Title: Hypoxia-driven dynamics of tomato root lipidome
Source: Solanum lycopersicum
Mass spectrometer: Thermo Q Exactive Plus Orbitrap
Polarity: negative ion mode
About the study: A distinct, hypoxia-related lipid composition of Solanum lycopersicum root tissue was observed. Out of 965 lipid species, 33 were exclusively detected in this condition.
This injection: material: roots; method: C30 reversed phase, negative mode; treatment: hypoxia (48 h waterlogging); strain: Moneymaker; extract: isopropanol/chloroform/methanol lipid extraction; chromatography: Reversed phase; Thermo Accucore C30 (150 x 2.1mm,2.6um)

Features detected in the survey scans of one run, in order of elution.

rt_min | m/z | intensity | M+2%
13.35 | 165.0399 | 5.4e4 | -
13.35 | 134.8934 | 1.2e5 | -
13.35 | 103.0386 | 1.0e5 | -
13.38 | 117.9350 | 1.9e5 | -
13.38 | 112.9808 | 7.5e4 | -
13.41 | 146.9224 | 1.0e5 | -
13.42 | 134.8934 | 1.3e5 | -
13.42 | 807.5301 | 1.1e5 | 16
13.42 | 863.4375 | 6.6e4 | -
13.43 | 113.0232 | 1.1e5 | -
13.43 | 219.8781 | 8.9e4 | -
13.45 | 112.9808 | 7.1e4 | -
13.45 | 145.9300 | 6.0e4 | -
13.46 | 149.9357 | 2.8e5 | -
13.46 | 862.5530 | 8.1e4 | -
13.46 | 221.8783 | 5.8e4 | -
13.47 | 854.5924 | 9.6e4 | -
13.48 | 861.5500 | 1.4e5 | -
13.48 | 113.0224 | 6.3e4 | -
13.49 | 855.5953 | 5.6e4 | -
13.52 | 815.4358 | 5.5e4 | -
13.56 | 714.4559 | 7.0e4 | -
13.56 | 814.4339 | 9.3e4 | -
13.56 | 165.0398 | 9.0e4 | -
13.57 | 113.0234 | 8.3e4 | -
13.57 | 479.3743 | 5.5e4 | -
13.58 | 313.0787 | 5.7e4 | -
13.59 | 239.0594 | 5.5e4 | -
13.61 | 112.9800 | 9.2e4 | -
13.63 | 158.9898 | 5.5e4 | -
13.64 | 100.9321 | 4.1e5 | -
13.64 | 113.0227 | 1.0e5 | -
13.64 | 146.9224 | 1.1e5 | -
13.64 | 112.9805 | 9.1e4 | -
13.64 | 112.9450 | 8.2e4 | -
13.65 | 778.5612 | 5.6e4 | -
13.66 | 586.4841 | 5.2e4 | -
13.69 | 113.0221 | 7.0e4 | -
13.71 | 112.9458 | 8.0e4 | -
13.73 | 749.5251 | 6.1e4 | -
